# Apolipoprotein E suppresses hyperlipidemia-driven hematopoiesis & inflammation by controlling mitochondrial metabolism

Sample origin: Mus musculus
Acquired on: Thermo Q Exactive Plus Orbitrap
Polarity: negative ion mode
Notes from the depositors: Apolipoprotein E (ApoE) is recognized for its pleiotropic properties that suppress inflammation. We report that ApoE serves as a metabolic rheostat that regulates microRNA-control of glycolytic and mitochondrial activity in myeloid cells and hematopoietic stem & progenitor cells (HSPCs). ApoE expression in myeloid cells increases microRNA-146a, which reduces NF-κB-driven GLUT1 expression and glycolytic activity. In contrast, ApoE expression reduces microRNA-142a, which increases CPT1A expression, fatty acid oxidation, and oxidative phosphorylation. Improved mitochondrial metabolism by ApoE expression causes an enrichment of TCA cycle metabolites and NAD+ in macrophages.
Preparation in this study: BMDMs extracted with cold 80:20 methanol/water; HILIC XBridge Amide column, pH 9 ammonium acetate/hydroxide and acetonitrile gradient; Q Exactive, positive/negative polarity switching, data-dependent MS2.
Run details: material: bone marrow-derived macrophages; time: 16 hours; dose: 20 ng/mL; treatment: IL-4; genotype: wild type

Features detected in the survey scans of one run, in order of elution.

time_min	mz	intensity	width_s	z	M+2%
7.48	174.0461	4.5e5	7	-	-
7.48	176.0432	2.8e5	7	-	-
7.48	152.0026	2.5e5	21	-	-
7.48	243.1241	2.2e5	12	-	-
7.48	258.9757	9.4e4	31	-	-
7.48	276.9783	6.8e4	22	-	-
7.51	423.1241	6.7e4	7	-	-
7.57	785.0082	4.8e4	40	-	-
7.60	445.3221	5.5e4	38	-	-
7.60	127.3628	4.7e4	19	-	-
7.63	199.9705	8.8e4	46	-	-
7.65	133.0523	2.1e5	19	-	-
7.65	498.3254	2.0e5	39	-	-
7.65	354.9866	2.0e5	39	-	-
7.65	499.6566	1.4e5	45	-	-
7.65	303.9801	1.4e5	39	-	-
7.65	108.9199	1.4e5	48	-	-
7.65	836.0175	1.2e5	39	-	-
7.65	358.9807	7.9e4	29	-	-
7.65	411.9840	6.3e4	29	-	-
7.65	384.4837	5.5e4	39	-	-
7.68	357.9822	1.3e5	32	-	-
7.68	464.9873	1.1e5	38	-	-
7.68	490.4900	9.6e4	34	-	-
7.68	383.4852	8.6e4	31	-	-
7.68	408.9885	8.1e4	22	3	-
7.68	128.0107	7.3e4	14	-	-
7.68	551.3272	6.0e4	27	-	-
7.68	445.9876	5.4e4	34	-	-
7.68	444.6565	5.2e4	32	-	-
7.68	491.4881	5.2e4	31	-	-
7.71	128.0297	3.0e5	34	-	-
7.71	355.9851	2.2e5	34	-	-
7.71	356.9835	1.9e5	39	-	-
7.71	328.4849	1.8e5	46	-	-
7.71	106.9228	1.5e5	46	-	-
7.71	409.9871	1.4e5	34	-	-
7.71	694.0064	1.4e5	39	-	-
7.71	327.4863	1.2e5	38	-	-
7.71	250.9765	1.2e5	32	-	-
